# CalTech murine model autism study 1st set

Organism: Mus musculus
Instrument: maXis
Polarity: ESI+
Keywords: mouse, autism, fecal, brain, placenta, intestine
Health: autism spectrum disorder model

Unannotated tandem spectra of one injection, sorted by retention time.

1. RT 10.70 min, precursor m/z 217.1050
86.096[0.047]; 134.072[0.043]
134.927[0.022]; 135.080[0.034]
151.942[0.104]; 176.977[0.034]
177.115[0.035]; 194.985[0.101]
217.106[1.000]

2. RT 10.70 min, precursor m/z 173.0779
86.097[0.133]; 104.958[0.061]
115.965[0.052]; 117.076[0.063]
131.927[0.058]; 133.934[0.153]
146.079[0.078]; 161.099[0.063]
169.948[0.046]; 173.078[1.000]

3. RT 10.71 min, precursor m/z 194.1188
135.044[0.490]; 152.934[0.074]
169.955[0.067]; 179.988[0.053]
194.120[1.000]

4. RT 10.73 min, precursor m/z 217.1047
121.103[0.045]; 134.960[0.043]
151.939[0.040]; 153.937[0.033]
176.954[0.096]; 217.106[1.000]

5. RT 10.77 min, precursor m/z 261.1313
85.084[0.118]; 151.090[0.089]
151.152[0.127]; 170.988[0.072]
259.291[0.084]; 261.133[1.000]

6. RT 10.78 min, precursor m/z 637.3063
175.015[0.024]; 295.117[0.016]
337.024[0.142]; 338.025[0.028]
393.085[0.151]; 394.094[0.017]
469.124[0.019]; 525.184[0.093]
526.185[0.030]; 527.185[0.017]
581.244[0.394]; 582.244[0.111]
583.252[0.023]; 637.306[1.000]

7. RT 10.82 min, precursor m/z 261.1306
99.119[0.086]; 132.988[0.076]
218.994[0.193]; 229.900[0.048]
232.135[0.059]; 233.895[0.086]
235.888[0.076]; 237.897[0.069]
249.869[0.059]; 261.130[1.000]

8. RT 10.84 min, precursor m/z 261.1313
157.100[0.070]; 192.876[0.053]
203.072[0.056]; 204.103[0.086]
236.046[0.073]; 239.237[0.079]
243.891[0.066]; 245.149[0.109]
261.132[1.000]

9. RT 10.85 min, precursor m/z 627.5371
89.058[0.076]; 177.023[0.092]
177.115[0.089]; 222.135[0.100]
278.223[0.076]; 279.070[0.079]
279.148[0.079]; 300.065[0.092]
341.306[0.285]; 436.141[0.098]
444.231[0.103]; 448.225[0.100]
625.530[0.108]; 627.534[1.000]

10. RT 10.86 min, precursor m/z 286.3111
83.088[0.133]; 119.085[0.076]
173.035[0.043]; 174.965[0.083]
188.127[0.097]; 217.131[0.086]
223.814[0.072]; 245.076[0.083]
258.884[0.061]; 261.890[0.061]
262.901[0.076]; 284.296[0.094]
286.313[1.000]

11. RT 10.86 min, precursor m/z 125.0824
83.064[0.241]; 84.959[0.124]
115.963[0.276]; 116.971[0.200]
125.082[1.000]

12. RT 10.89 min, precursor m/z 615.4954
99.081[0.013]; 120.100[0.015]
184.077[0.016]; 240.246[0.018]
247.961[0.013]; 252.945[0.012]
254.140[0.017]; 257.256[0.016]
303.231[0.021]; 338.278[0.018]
428.324[0.015]; 612.420[0.012]
613.485[0.035]; 615.498[1.000]
